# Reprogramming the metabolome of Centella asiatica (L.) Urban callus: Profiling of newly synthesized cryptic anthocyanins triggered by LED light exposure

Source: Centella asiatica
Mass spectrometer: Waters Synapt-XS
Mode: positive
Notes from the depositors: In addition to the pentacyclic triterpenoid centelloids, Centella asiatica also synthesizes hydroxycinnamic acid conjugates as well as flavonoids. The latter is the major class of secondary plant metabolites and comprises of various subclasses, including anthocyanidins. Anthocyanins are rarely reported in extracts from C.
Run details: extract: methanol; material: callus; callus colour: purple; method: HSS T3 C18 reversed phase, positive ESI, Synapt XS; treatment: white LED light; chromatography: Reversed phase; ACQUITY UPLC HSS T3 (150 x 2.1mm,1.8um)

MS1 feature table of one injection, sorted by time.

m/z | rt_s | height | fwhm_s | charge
204.081 | 401 | 3.4e2 | 4 | -
224.148 | 401 | 3.2e2 | 3 | -
409.146 | 401 | 2.2e2 | 4 | -
332.098 | 401 | 6.0e2 | 3 | 1
186.069 | 401 | 5.0e2 | 2 | -
404.188 | 401 | 4.8e2 | 4 | -
178.072 | 401 | 4.2e2 | 4 | -
409.139 | 401 | 2.2e2 | 3 | -
247.187 | 402 | 2.6e2 | 5 | -
354.314 | 402 | 2.4e2 | 4 | -
280.136 | 402 | 5.6e2 | 2 | -
641.207 | 402 | 2.9e2 | 3 | 1
539.288 | 402 | 2.4e2 | 3 | 1
486.193 | 403 | 4.6e2 | 3 | 1
539.298 | 403 | 2.6e2 | 3 | -
535.154 | 403 | 2.4e2 | 3 | -
441.263 | 404 | 2.5e2 | 2 | -
224.144 | 404 | 2.9e2 | 3 | -
158.015 | 404 | 2.8e2 | 42 | -
462.198 | 404 | 3.7e2 | 3 | -
187.139 | 404 | 2.1e2 | 2 | -
179.083 | 405 | 3.0e2 | 3 | -
425.236 | 405 | 5.1e2 | 6 | -
382.199 | 405 | 2.8e2 | 1 | -
247.189 | 405 | 2.3e2 | 2 | -
467.152 | 405 | 7.4e2 | 3 | 1
422.237 | 405 | 6.4e2 | 5 | 1
462.193 | 405 | 3.8e2 | 2 | -
280.117 | 405 | 2.9e2 | 8 | -
387.157 | 406 | 4.1e2 | 4 | -
382.203 | 406 | 4.1e2 | 3 | -
224.146 | 406 | 3.6e2 | 4 | -
354.309 | 407 | 2.3e2 | 3 | -
370.200 | 407 | 6.1e2 | 3 | -
476.177 | 407 | 2.5e2 | 5 | -
516.252 | 407 | 7.1e2 | 3 | 1
375.152 | 407 | 3.0e2 | 2 | -
262.133 | 407 | 2.6e2 | 3 | -
459.149 | 407 | 2.5e2 | 4 | -
247.186 | 407 | 2.9e2 | 3 | -
372.155 | 408 | 2.1e2 | 3 | -
430.182 | 408 | 2.5e2 | 3 | -
377.121 | 408 | 3.4e2 | 3 | -
191.006 | 408 | 2.5e2 | 2 | -
281.172 | 409 | 5.5e2 | 4 | -
171.162 | 409 | 3.5e2 | 14 | -
247.187 | 410 | 3.4e2 | 2 | -
553.346 | 410 | 2.7e2 | 2 | -
448.230 | 411 | 2.5e2 | 4 | -
438.149 | 412 | 2.9e2 | 4 | -
398.199 | 412 | 2.8e2 | 2 | -
224.147 | 412 | 3.1e2 | 4 | -
245.204 | 412 | 4.1e2 | 3 | -
354.313 | 412 | 2.9e2 | 4 | -
187.141 | 412 | 2.2e2 | 14 | -
448.209 | 412 | 4.1e2 | 5 | -
300.215 | 412 | 3.5e2 | 2 | -
535.157 | 412 | 2.9e2 | 3 | 1
449.181 | 412 | 2.4e2 | 2 | -
427.237 | 412 | 2.2e2 | 1 | -
354.229 | 413 | 3.9e2 | 2 | -
218.120 | 413 | 7.2e2 | 4 | -
446.202 | 413 | 5.8e2 | 2 | -
247.185 | 413 | 3.0e2 | 6 | -
172.110 | 413 | 2.7e2 | 3 | -
446.197 | 414 | 5.3e2 | 1 | -
354.316 | 414 | 3.1e2 | 4 | -
539.288 | 414 | 4.7e2 | 3 | 1
314.176 | 414 | 2.5e2 | 3 | -
163.088 | 414 | 2.8e2 | 5 | -
401.174 | 415 | 4.3e2 | 3 | 1
396.216 | 415 | 7.0e2 | 3 | -
275.125 | 415 | 3.6e2 | 4 | -
224.143 | 415 | 3.5e2 | 3 | -
366.312 | 415 | 3.4e2 | 4 | -
448.220 | 415 | 3.2e2 | 2 | -
413.140 | 416 | 2.4e2 | 3 | -
430.169 | 416 | 2.4e2 | 2 | 1
354.309 | 416 | 2.5e2 | 3 | -
340.187 | 417 | 7.1e2 | 3 | -
345.141 | 417 | 3.1e2 | 3 | -
302.174 | 417 | 5.7e2 | 3 | -
459.164 | 417 | 2.4e2 | 2 | -
280.132 | 418 | 2.2e2 | 2 | -
280.119 | 418 | 2.9e2 | 8 | -
344.254 | 419 | 2.4e2 | 4 | -
354.312 | 419 | 2.3e2 | 3 | -
174.142 | 419 | 2.2e2 | 5 | -
340.188 | 420 | 2.2e2 | 2 | -
461.177 | 420 | 4.6e2 | 3 | -
484.277 | 420 | 3.4e2 | 3 | -
407.215 | 421 | 6.2e2 | 3 | -
441.248 | 421 | 2.3e2 | 2 | -
354.313 | 422 | 2.8e2 | 6 | -
191.007 | 422 | 2.6e2 | 6 | -
181.148 | 422 | 3.9e2 | 3 | -
261.144 | 422 | 2.8e2 | 3 | -
408.253 | 422 | 2.4e2 | 2 | -
280.119 | 423 | 2.8e2 | 11 | -
187.140 | 423 | 2.6e2 | 6 | -
